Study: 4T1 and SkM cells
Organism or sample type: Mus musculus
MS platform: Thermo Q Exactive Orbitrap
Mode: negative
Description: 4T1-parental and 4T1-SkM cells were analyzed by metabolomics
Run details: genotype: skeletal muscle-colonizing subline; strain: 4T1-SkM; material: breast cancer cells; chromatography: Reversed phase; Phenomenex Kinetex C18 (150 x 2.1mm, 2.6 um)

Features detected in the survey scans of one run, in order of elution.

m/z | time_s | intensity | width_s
81.044 | 102 | 7.3e3 | 45
160.051 | 102 | 6.5e3 | 43
191.056 | 102 | 6.2e3 | 13
130.982 | 102 | 4.8e3 | 12
143.034 | 102 | 4.1e3 | 22
160.935 | 102 | 1.0e5 | 7
187.097 | 102 | 9.5e4 | 3
91.029 | 102 | 8.3e4 | 6
124.050 | 102 | 6.1e4 | 50
132.056 | 102 | 3.7e4 | 3
137.023 | 102 | 3.2e4 | 14
123.055 | 102 | 3.1e4 | 5
130.040 | 102 | 3.0e4 | 4
159.938 | 102 | 2.4e4 | 7
150.066 | 102 | 2.1e4 | 6
138.066 | 102 | 2.1e4 | 47
163.062 | 102 | 2.0e4 | 4
105.044 | 102 | 1.4e4 | 44
164.071 | 102 | 1.4e4 | 4
94.028 | 102 | 1.1e4 | 47
162.066 | 102 | 1.1e4 | 4
104.024 | 102 | 1.0e4 | 49
131.035 | 102 | 7.4e3 | 2
147.067 | 102 | 7.3e3 | 3
111.055 | 102 | 7.2e3 | 47
133.040 | 102 | 7.0e3 | 9
130.050 | 102 | 6.4e3 | 49
189.077 | 102 | 6.0e3 | 12
247.119 | 103 | 4.1e4 | 2
120.055 | 103 | 3.1e4 | 4
227.140 | 103 | 2.9e4 | 2
165.018 | 103 | 2.7e4 | 2
145.051 | 103 | 2.0e4 | 4
230.140 | 103 | 1.8e4 | 2
118.040 | 103 | 1.8e4 | 4
324.193 | 103 | 1.7e4 | 2
107.035 | 103 | 1.6e4 | 3
259.119 | 103 | 1.5e4 | 3
197.081 | 103 | 1.4e4 | 4
124.039 | 103 | 9.8e3 | 56
121.051 | 103 | 8.6e3 | 4
157.051 | 103 | 8.4e3 | 3
135.055 | 103 | 7.1e3 | 4
140.071 | 103 | 4.7e3 | 16
243.171 | 103 | 9.9e4 | 2
260.187 | 103 | 4.6e4 | 2
274.166 | 103 | 4.6e4 | 3
118.926 | 103 | 3.9e4 | 4
145.086 | 103 | 3.8e4 | 4
199.097 | 103 | 2.7e4 | 3
133.051 | 103 | 1.9e4 | 3
189.113 | 103 | 1.7e4 | 3
215.092 | 103 | 1.0e4 | 4
219.851 | 103 | 8.6e3 | 38
241.108 | 103 | 8.0e3 | 3
177.055 | 103 | 6.9e3 | 4
227.092 | 104 | 8.2e4 | 2
171.047 | 104 | 2.7e4 | 4
273.135 | 104 | 2.3e4 | 3
154.086 | 104 | 1.9e4 | 3
245.140 | 104 | 1.6e4 | 5
318.192 | 104 | 1.3e4 | 2
181.086 | 104 | 1.1e4 | 7
153.091 | 104 | 1.1e4 | 3
229.108 | 104 | 1.0e4 | 5
136.893 | 104 | 1.0e4 | 6
258.171 | 104 | 9.9e3 | 3
153.055 | 104 | 6.2e3 | 6
154.050 | 104 | 5.6e3 | 16
235.064 | 104 | 5.5e3 | 2
244.155 | 104 | 3.7e4 | 2
257.140 | 104 | 1.8e4 | 4
125.096 | 104 | 1.5e4 | 5
167.019 | 104 | 1.5e4 | 4
219.106 | 104 | 9.3e3 | 4
101.059 | 105 | 8.8e4 | 25
183.102 | 105 | 4.7e4 | 3
179.071 | 105 | 3.2e4 | 2
291.164 | 105 | 1.8e4 | 2
231.124 | 105 | 1.6e4 | 3
243.124 | 105 | 1.3e4 | 5
99.007 | 105 | 1.3e4 | 29
258.135 | 105 | 1.3e4 | 3
271.155 | 105 | 1.0e4 | 4
288.182 | 105 | 9.3e3 | 2
203.128 | 105 | 6.9e3 | 6
139.039 | 105 | 5.2e3 | 20
140.985 | 105 | 9.1e4 | 55
115.919 | 105 | 9.1e4 | 14
227.129 | 105 | 9.0e4 | 2
241.574 | 105 | 7.8e4 | 1
118.926 | 105 | 6.0e4 | 2
234.064 | 105 | 5.0e4 | 2
287.150 | 105 | 3.8e4 | 2
227.041 | 105 | 3.3e4 | 4
127.112 | 105 | 3.2e4 | 2
193.090 | 105 | 2.4e4 | 3
213.113 | 105 | 2.3e4 | 3
275.150 | 105 | 2.0e4 | 2
183.138 | 105 | 1.8e4 | 3
239.129 | 105 | 1.8e4 | 3
255.124 | 105 | 1.5e4 | 3
171.077 | 105 | 1.3e4 | 5
161.935 | 105 | 1.2e4 | 7
169.122 | 105 | 1.1e4 | 3
357.121 | 105 | 1.0e4 | 3
113.059 | 105 | 9.4e3 | 15
311.114 | 105 | 6.5e3 | 3
497.167 | 106 | 8.5e4 | 3
167.107 | 106 | 3.3e4 | 2
161.045 | 106 | 2.4e4 | 22
233.121 | 106 | 2.3e4 | 2
141.127 | 106 | 2.1e4 | 3
165.055 | 106 | 1.9e4 | 3
269.140 | 106 | 1.9e4 | 4
179.056 | 106 | 1.2e4 | 66
231.160 | 106 | 9.3e3 | 2
283.155 | 106 | 8.6e3 | 2
126.055 | 106 | 8.6e3 | 6
130.094 | 106 | 8.4e3 | 8
130.956 | 106 | 5.7e3 | 2
125.023 | 106 | 5.3e3 | 2
255.088 | 106 | 9.5e4 | 2
342.001 | 106 | 3.7e4 | 3
369.228 | 106 | 2.4e4 | 4
313.166 | 106 | 1.5e4 | 2
88.011 | 106 | 8.9e3 | 10
383.010 | 106 | 7.5e3 | 2
157.068 | 107 | 8.0e4 | 4
175.079 | 107 | 7.9e4 | 4
301.166 | 107 | 6.7e4 | 2
168.102 | 107 | 5.5e4 | 2
93.000 | 107 | 3.5e4 | 5
161.063 | 107 | 3.5e4 | 4
235.101 | 107 | 3.2e4 | 4
289.166 | 107 | 2.3e4 | 2
76.968 | 107 | 1.9e4 | 2
197.154 | 107 | 1.8e4 | 2
287.064 | 107 | 1.6e4 | 2
344.979 | 107 | 1.4e4 | 2
253.111 | 107 | 1.4e4 | 3
285.170 | 107 | 9.4e3 | 3
183.066 | 107 | 7.3e3 | 4
195.102 | 107 | 7.3e3 | 3
160.040 | 107 | 5.9e3 | 4
221.085 | 107 | 4.1e4 | 2
465.145 | 107 | 3.2e4 | 2
341.003 | 107 | 2.4e4 | 6
185.081 | 107 | 2.4e4 | 6
177.094 | 107 | 2.2e4 | 3
247.137 | 107 | 2.1e4 | 2
327.094 | 107 | 9.8e3 | 3
200.137 | 107 | 8.4e3 | 4
185.092 | 107 | 5.6e3 | 4
313.130 | 107 | 7.1e4 | 3
249.153 | 107 | 6.5e4 | 1
223.101 | 107 | 6.2e4 | 5
105.018 | 107 | 3.3e4 | 15
155.143 | 107 | 2.5e4 | 3
378.021 | 107 | 2.0e4 | 4
237.117 | 107 | 2.0e4 | 5
217.108 | 107 | 9.9e3 | 6
111.007 | 107 | 9.3e3 | 29
158.081 | 107 | 8.0e3 | 15
114.933 | 108 | 8.0e4 | 19
377.076 | 108 | 6.4e4 | 3
180.972 | 108 | 5.1e4 | 8
323.039 | 108 | 1.5e4 | 5
99.044 | 108 | 1.4e4 | 8
162.055 | 108 | 1.3e4 | 52
219.175 | 108 | 1.2e4 | 7
108.044 | 108 | 1.1e4 | 3
225.113 | 108 | 1.0e4 | 6
436.988 | 108 | 9.0e3 | 3
300.044 | 108 | 1.0e5 | 4
144.922 | 108 | 9.3e4 | 10
360.130 | 108 | 8.9e4 | 1
353.032 | 108 | 8.9e4 | 2
82.953 | 108 | 6.4e4 | 13
125.899 | 108 | 5.5e4 | 2
128.958 | 108 | 5.4e4 | 10
339.089 | 108 | 4.8e4 | 1
411.127 | 108 | 4.8e4 | 1
425.144 | 108 | 4.0e4 | 1
340.139 | 108 | 3.7e4 | 2
101.932 | 108 | 2.7e4 | 3
394.976 | 108 | 2.6e4 | 2
84.950 | 108 | 2.5e4 | 6
415.069 | 108 | 1.9e4 | 1
434.991 | 108 | 1.5e4 | 2
94.924 | 108 | 1.4e4 | 9
155.873 | 108 | 1.3e4 | 8
144.066 | 108 | 8.8e3 | 15
301.041 | 109 | 7.9e4 | 4
365.122 | 109 | 6.7e4 | 2
367.031 | 109 | 5.7e4 | 4
359.136 | 109 | 5.4e4 | 3
135.970 | 109 | 4.8e4 | 14
355.028 | 109 | 3.3e4 | 3
194.988 | 109 | 2.8e4 | 6
255.160 | 109 | 2.4e4 | 5
373.150 | 109 | 2.0e4 | 2
145.922 | 109 | 1.8e4 | 2
223.046 | 109 | 1.6e4 | 5
379.019 | 109 | 1.5e4 | 3
349.106 | 109 | 1.5e4 | 2
243.071 | 109 | 1.5e4 | 5
198.931 | 109 | 1.1e4 | 2
147.027 | 109 | 1.1e4 | 3
467.229 | 109 | 1.0e4 | 3
259.155 | 109 | 1.0e4 | 7
355.019 | 109 | 1.0e4 | 3
207.051 | 109 | 8.9e3 | 18
377.022 | 109 | 9.5e4 | 4
215.010 | 109 | 4.1e4 | 9
321.081 | 109 | 2.4e4 | 4
545.205 | 109 | 2.0e4 | 2
142.050 | 109 | 1.6e4 | 55
327.164 | 109 | 1.6e4 | 3
335.021 | 109 | 1.6e4 | 8
431.048 | 109 | 9.8e3 | 2
256.236 | 109 | 9.2e3 | 7
261.060 | 109 | 8.8e3 | 3
118.926 | 109 | 9.6e4 | 15
302.073 | 109 | 7.1e4 | 4
209.085 | 109 | 4.3e4 | 5
329.110 | 109 | 3.7e4 | 4
281.089 | 109 | 3.5e4 | 3
71.012 | 109 | 2.5e4 | 8
155.082 | 109 | 2.4e4 | 4
278.051 | 109 | 2.3e4 | 6
93.000 | 109 | 2.3e4 | 8
82.040 | 109 | 2.2e4 | 61
503.108 | 109 | 2.1e4 | 4
199.170 | 109 | 2.0e4 | 15
113.023 | 109 | 1.9e4 | 19
89.940 | 109 | 1.4e4 | 9
174.886 | 109 | 1.1e4 | 17
240.160 | 110 | 9.6e4 | 3
276.054 | 110 | 9.0e4 | 5
307.065 | 110 | 7.6e4 | 5
319.044 | 110 | 4.3e4 | 5
279.048 | 110 | 3.7e4 | 4
222.066 | 110 | 3.2e4 | 3
253.093 | 110 | 3.2e4 | 8
162.019 | 110 | 2.8e4 | 3
152.967 | 110 | 2.6e4 | 5
194.905 | 110 | 2.4e4 | 9
367.086 | 110 | 2.1e4 | 6
85.028 | 110 | 2.1e4 | 8
197.118 | 110 | 2.0e4 | 5
540.331 | 110 | 2.0e4 | 5
267.160 | 110 | 2.0e4 | 3
337.055 | 110 | 2.0e4 | 5
261.153 | 110 | 2.0e4 | 4
311.080 | 110 | 1.9e4 | 6
269.176 | 110 | 1.7e4 | 6
169.159 | 110 | 1.7e4 | 5
141.055 | 110 | 1.5e4 | 9
423.027 | 110 | 1.5e4 | 4
132.867 | 110 | 1.5e4 | 9
289.077 | 110 | 1.4e4 | 2
143.045 | 110 | 1.4e4 | 7
327.094 | 110 | 1.4e4 | 3
355.195 | 110 | 1.2e4 | 3
76.968 | 110 | 5.1e4 | 6
353.070 | 110 | 4.4e4 | 6
295.137 | 110 | 2.9e4 | 2
162.103 | 110 | 2.0e4 | 10
225.149 | 110 | 2.0e4 | 2
249.116 | 110 | 1.7e4 | 5
162.099 | 110 | 1.5e4 | 9
131.034 | 110 | 1.1e4 | 9
248.960 | 110 | 9.9e3 | 12
130.058 | 110 | 9.9e3 | 13
197.190 | 110 | 9.8e3 | 7
201.113 | 110 | 8.8e4 | 2
201.149 | 110 | 8.7e4 | 4
353.233 | 110 | 7.1e4 | 2
143.070 | 110 | 5.9e4 | 51
422.313 | 110 | 4.7e4 | 3
223.064 | 110 | 2.2e4 | 5
436.328 | 110 | 1.7e4 | 3
153.091 | 110 | 1.7e4 | 2
487.149 | 110 | 1.7e4 | 2
361.081 | 110 | 1.4e4 | 3
265.094 | 110 | 1.0e4 | 3
144.110 | 110 | 9.1e3 | 9
489.270 | 110 | 8.7e3 | 3
149.944 | 110 | 7.4e3 | 6
220.030 | 111 | 9.7e4 | 2
155.001 | 111 | 6.1e4 | 55
234.045 | 111 | 5.0e4 | 2
283.137 | 111 | 5.0e4 | 2
125.899 | 111 | 4.8e4 | 7
127.896 | 111 | 2.2e4 | 8
116.070 | 111 | 1.7e4 | 13
88.003 | 111 | 1.1e4 | 8
130.050 | 111 | 6.6e3 | 4
290.197 | 111 | 5.7e4 | 2
249.023 | 111 | 5.0e4 | 1
105.018 | 111 | 3.3e4 | 6
184.915 | 111 | 2.9e4 | 11
329.234 | 111 | 2.5e4 | 2
304.213 | 111 | 2.5e4 | 1
104.952 | 111 | 2.3e4 | 17
128.003 | 111 | 2.2e4 | 11
349.073 | 111 | 1.0e4 | 8
145.923 | 111 | 9.4e3 | 9
165.040 | 112 | 7.7e4 | 2
309.153 | 112 | 5.7e4 | 2
225.062 | 112 | 4.5e4 | 2
261.026 | 112 | 3.6e4 | 6
118.931 | 112 | 2.4e4 | 11
241.039 | 112 | 1.5e4 | 3
325.166 | 112 | 1.4e4 | 2
139.937 | 112 | 1.3e4 | 8
139.075 | 112 | 1.2e4 | 3
305.160 | 112 | 1.2e4 | 4
99.006 | 112 | 9.6e3 | 8
158.081 | 112 | 6.5e3 | 10
213.113 | 112 | 6.3e3 | 4
177.091 | 112 | 9.4e4 | 1
333.208 | 112 | 5.4e4 | 2
365.140 | 112 | 4.3e4 | 2
387.194 | 112 | 4.0e4 | 2
211.046 | 112 | 3.3e4 | 2
132.055 | 112 | 2.6e4 | 2
315.196 | 112 | 2.6e4 | 2
241.181 | 112 | 1.9e4 | 7
134.024 | 112 | 1.5e4 | 3
311.117 | 112 | 1.0e4 | 2
152.977 | 112 | 9.0e3 | 5
118.029 | 112 | 8.8e3 | 2
135.894 | 112 | 7.9e4 | 11
137.939 | 112 | 7.3e4 | 9
182.988 | 112 | 4.7e4 | 3
209.109 | 112 | 4.0e4 | 11
193.086 | 112 | 3.8e4 | 2
132.899 | 112 | 3.8e4 | 11
419.205 | 112 | 3.5e4 | 2
137.891 | 112 | 2.6e4 | 11
291.145 | 112 | 1.5e4 | 3
238.102 | 112 | 1.4e4 | 9
538.315 | 112 | 1.0e4 | 6
228.994 | 112 | 9.7e3 | 3
148.905 | 113 | 7.3e4 | 5
114.935 | 113 | 7.0e4 | 11
305.033 | 113 | 5.6e4 | 5
275.169 | 113 | 3.0e4 | 2
449.129 | 113 | 2.6e4 | 4
304.036 | 113 | 1.7e4 | 5
92.927 | 113 | 1.5e4 | 15
270.208 | 113 | 1.4e4 | 3
371.226 | 113 | 1.1e4 | 11
287.187 | 113 | 1.0e4 | 4
79.955 | 113 | 1.0e4 | 3
361.062 | 113 | 9.5e3 | 6
320.244 | 113 | 7.8e3 | 9
262.976 | 113 | 5.9e3 | 4
323.169 | 113 | 4.4e4 | 2
385.150 | 113 | 1.7e4 | 2
171.047 | 113 | 8.5e3 | 7
254.176 | 113 | 7.8e3 | 7
183.077 | 113 | 7.6e3 | 3
268.086 | 113 | 5.7e3 | 3
379.156 | 114 | 9.5e4 | 2
279.164 | 114 | 9.3e4 | 2
571.289 | 114 | 8.8e4 | 1
251.113 | 114 | 6.7e4 | 8
471.260 | 114 | 5.3e4 | 2
183.010 | 114 | 3.8e4 | 4
155.070 | 114 | 2.9e4 | 13
621.305 | 114 | 2.3e4 | 2
229.181 | 114 | 2.3e4 | 6
250.116 | 114 | 2.0e4 | 7
141.091 | 114 | 1.8e4 | 7
204.110 | 114 | 1.7e4 | 7
167.836 | 114 | 1.4e4 | 5
389.238 | 114 | 1.2e4 | 7
169.833 | 114 | 1.1e4 | 3
151.039 | 114 | 9.3e4 | 2
148.906 | 114 | 9.2e4 | 3
359.066 | 114 | 8.2e4 | 8
205.107 | 114 | 5.0e4 | 7
171.138 | 114 | 4.0e4 | 27
349.204 | 114 | 3.9e4 | 4
284.104 | 114 | 3.1e4 | 8
273.075 | 114 | 2.9e4 | 8
329.197 | 114 | 2.4e4 | 2
313.114 | 114 | 2.4e4 | 9
588.331 | 114 | 1.9e4 | 3
255.196 | 114 | 1.9e4 | 3
238.097 | 114 | 1.8e4 | 9
359.102 | 114 | 1.5e4 | 9
296.086 | 114 | 1.3e4 | 10
275.072 | 114 | 1.2e4 | 5
367.198 | 114 | 7.9e3 | 9
422.266 | 114 | 7.6e3 | 9
211.097 | 114 | 7.4e3 | 4
